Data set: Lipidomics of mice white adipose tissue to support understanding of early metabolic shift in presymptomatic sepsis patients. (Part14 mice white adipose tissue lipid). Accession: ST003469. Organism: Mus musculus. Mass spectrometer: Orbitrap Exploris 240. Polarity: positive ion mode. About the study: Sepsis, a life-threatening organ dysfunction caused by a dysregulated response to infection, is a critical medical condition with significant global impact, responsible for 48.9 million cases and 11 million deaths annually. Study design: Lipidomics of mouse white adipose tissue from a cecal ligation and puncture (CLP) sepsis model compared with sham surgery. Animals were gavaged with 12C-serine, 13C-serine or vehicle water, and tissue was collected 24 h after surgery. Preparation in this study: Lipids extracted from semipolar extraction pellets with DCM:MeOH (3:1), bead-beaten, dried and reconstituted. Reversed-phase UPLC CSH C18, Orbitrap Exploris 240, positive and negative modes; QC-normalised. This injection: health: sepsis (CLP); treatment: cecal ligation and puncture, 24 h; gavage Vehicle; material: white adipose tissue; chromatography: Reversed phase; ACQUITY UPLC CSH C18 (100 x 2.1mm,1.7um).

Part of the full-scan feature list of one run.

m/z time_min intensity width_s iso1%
952.832 16.82 1.2e7 5 71
808.775 16.83 1.6e7 5 58
890.817 16.84 9.5e8 6 63
864.801 16.84 2.8e8 5 62
946.879 16.84 1.5e8 7 67
920.863 16.84 5.5e7 5 61
860.807 16.86 1.8e8 5 61
834.791 16.86 9.5e7 5 59
886.822 16.86 8.9e7 5 57
916.832 16.87 1.1e9 7 64
942.847 16.87 2.0e8 6 63
998.911 16.87 2.6e7 6 74
972.895 16.88 1.6e8 7 66
968.863 16.89 4.3e7 5 72
945.864 16.89 2.6e7 11 -
921.788 16.89 1.3e7 5 67
912.837 16.89 1.1e7 6 -
936.837 16.92 2.7e7 3 74
910.827 16.92 1.7e7 4 70
909.789 16.93 1.1e7 10 -
1124.979 16.93 1.0e7 16 79
1151.998 16.94 1.3e7 15 -
960.895 16.95 2.3e8 9 71
605.550 16.96 1.2e7 5 49
904.833 16.97 2.4e9 7 64
930.848 16.97 1.5e9 8 67
878.817 16.97 8.8e8 5 61
1177.010 16.97 1.4e7 13 92
934.879 16.98 9.2e7 8 68
852.801 16.98 1.2e7 6 61
956.864 16.99 4.1e8 8 66
1150.994 16.99 1.6e7 15 -
986.911 17.02 1.7e8 9 67
982.880 17.02 1.1e8 5 65
1038.942 17.03 1.3e7 4 67
935.805 17.03 9.8e6 4 56
1126.994 17.04 2.1e7 13 73
938.852 17.04 9.5e6 4 75
1012.927 17.05 5.4e7 7 74
860.806 17.05 2.6e7 4 59
886.820 17.05 1.5e7 4 65
834.791 17.05 1.4e7 4 68
998.910 17.05 1.2e7 5 68
1153.010 17.06 4.9e7 5 71
1179.025 17.06 3.8e7 5 76
830.796 17.06 1.8e7 4 57
856.812 17.08 4.4e7 4 55
918.847 17.11 4.4e8 6 64
892.831 17.11 1.9e8 5 63
836.806 17.11 9.2e7 5 58
974.911 17.11 8.3e7 7 66
862.822 17.12 1.2e8 6 60
970.878 17.12 8.2e7 8 -
948.895 17.12 4.5e7 7 66
810.791 17.12 9.7e6 5 52
944.863 17.13 2.7e8 7 65
888.838 17.13 9.5e7 5 68
1000.926 17.13 4.6e7 7 73
940.869 17.14 2.6e7 4 66
996.889 17.14 1.3e7 5 78
902.816 17.15 8.7e7 3 59
876.800 17.15 6.4e7 3 55
900.800 17.15 4.0e7 4 64
874.784 17.15 3.2e7 9 63
928.833 17.15 2.4e7 3 59
898.786 17.15 1.6e7 33 71
850.783 17.15 1.2e7 3 61
872.770 17.15 1.2e7 32 -
971.881 17.16 5.8e7 7 -
914.854 17.16 3.9e7 6 63
870.827 17.17 1.9e7 5 62
1026.942 17.17 1.5e7 11 74
844.812 17.17 1.0e7 5 61
964.866 17.18 1.2e7 4 77
882.828 17.20 1.4e7 5 54
1017.955 17.22 9.7e6 7 -
932.864 17.23 9.4e8 7 68
906.848 17.23 5.0e8 5 65
984.895 17.23 2.5e8 8 72
988.926 17.23 1.9e8 7 65
962.910 17.23 1.1e8 5 70
961.891 17.23 4.5e7 7 -
1040.958 17.23 4.0e7 9 74
937.820 17.23 1.2e7 8 -
880.832 17.23 9.6e6 4 53
1181.041 17.25 3.6e7 7 87
1010.911 17.25 3.0e7 5 71
958.880 17.26 6.4e8 7 69
1014.942 17.26 1.1e8 7 75
1155.025 17.26 6.3e7 6 86
1129.010 17.26 3.4e7 7 83
1211.088 17.26 1.4e7 6 69
963.836 17.27 9.6e6 9 68
914.897 17.31 1.4e7 5 58
806.796 17.31 1.2e7 5 57
858.827 17.32 8.3e7 5 64
832.812 17.32 6.7e7 4 58
884.843 17.32 1.8e7 7 66
888.877 17.32 1.2e7 4 68
946.878 17.34 1.4e8 7 63
